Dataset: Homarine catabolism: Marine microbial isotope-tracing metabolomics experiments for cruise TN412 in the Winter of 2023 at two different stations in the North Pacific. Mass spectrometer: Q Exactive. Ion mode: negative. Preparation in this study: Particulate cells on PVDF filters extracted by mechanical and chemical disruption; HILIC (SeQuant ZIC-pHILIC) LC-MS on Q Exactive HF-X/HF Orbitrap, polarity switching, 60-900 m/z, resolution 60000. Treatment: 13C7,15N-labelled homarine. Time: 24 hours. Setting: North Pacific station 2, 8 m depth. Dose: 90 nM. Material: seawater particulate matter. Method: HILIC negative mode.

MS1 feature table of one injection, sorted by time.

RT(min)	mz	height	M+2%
10.34	61.002	1.1e5	-
10.34	258.921	5.1e4	-
10.35	150.886	9.3e4	-
10.35	188.847	5.2e4	-
10.35	190.844	4.4e4	-
10.35	152.001	4.1e4	-
10.35	186.850	3.5e4	-
10.35	248.804	3.5e4	-
10.37	105.018	3.6e4	-
10.38	143.045	1.1e5	-
10.38	170.996	4.7e4	-
10.38	170.881	4.0e4	-
10.40	286.912	8.4e4	-
10.40	188.879	4.5e4	-
10.40	166.061	4.0e4	-
10.40	191.057	3.7e4	-
10.40	139.050	3.5e4	-
10.42	210.842	4.2e4	-
10.42	100.003	3.5e4	-
10.43	136.880	4.1e4	-
10.43	80.024	4.1e4	-
10.43	210.078	4.0e4	-
10.43	143.035	3.8e4	-
10.43	94.004	3.7e4	-
10.43	135.030	3.5e4	-
10.43	158.046	3.4e4	-
10.45	195.810	1.6e5	-
10.45	164.835	1.4e5	-
10.45	152.883	9.5e4	-
10.46	108.936	5.8e4	-
10.46	155.011	4.4e4	-
10.48	96.921	2.4e5	-
10.48	186.882	3.4e4	-
10.49	246.057	2.6e5	-
10.49	197.807	1.9e5	-
10.52	61.002	1.6e5	-
10.54	80.916	2.5e5	-
10.54	187.061	1.1e5	-
10.54	232.924	7.2e4	-
10.54	127.050	5.8e4	-
10.54	185.083	4.6e4	-
10.54	225.089	3.9e4	-
10.54	178.062	3.4e4	-
10.54	180.044	3.4e4	-
10.54	162.842	3.4e4	-
10.55	61.027	3.8e4	-
10.57	172.028	5.7e4	-
10.57	200.094	4.4e4	-
10.57	270.112	3.4e4	-
10.57	170.913	3.4e4	-
10.58	116.024	9.7e4	-
10.58	69.008	9.2e4	-
10.58	61.036	4.1e4	-
10.58	179.057	3.5e4	-
10.58	110.024	3.4e4	-
10.60	168.916	3.7e4	-
10.63	97.972	4.5e4	-
10.63	198.954	4.3e4	-
10.65	91.029	2.8e5	-
10.66	61.998	3.9e4	-
10.66	140.001	3.4e4	-
10.74	61.004	4.3e4	-
10.76	253.093	1.8e5	-
10.76	164.835	1.4e5	-
10.76	197.807	1.3e5	-
10.76	196.064	9.1e4	-
10.77	131.035	2.4e5	-
10.77	327.120	4.4e4	-
10.77	164.046	4.2e4	-
10.77	137.046	3.4e4	-
10.83	292.070	6.3e4	-
10.85	126.902	1.3e5	-
10.86	195.810	1.2e5	-
10.86	167.020	4.8e4	-
10.88	165.040	6.4e4	-
10.88	219.045	5.5e4	-
10.90	217.048	1.6e5	-
10.90	181.071	3.8e4	-
10.91	132.056	3.0e5	-
10.91	108.901	3.5e4	-
10.94	248.053	1.8e5	-
10.94	338.966	9.0e4	-
10.94	340.963	7.6e4	-
10.96	167.012	8.2e4	-
10.96	154.027	4.9e4	-
10.96	302.989	4.0e4	-
10.99	160.061	5.0e4	-
11.00	166.075	1.3e5	-
11.00	149.067	8.9e4	-
11.00	203.056	8.7e4	-
11.00	122.084	3.9e4	-
11.00	166.081	3.8e4	-
11.02	165.077	7.2e4	-
11.02	329.483	5.2e4	-
11.02	462.990	3.7e4	-
11.07	140.975	2.6e5	-
11.07	87.971	2.5e5	-
11.07	193.979	1.8e5	-
11.07	144.969	1.1e5	-
11.07	303.980	7.0e4	-
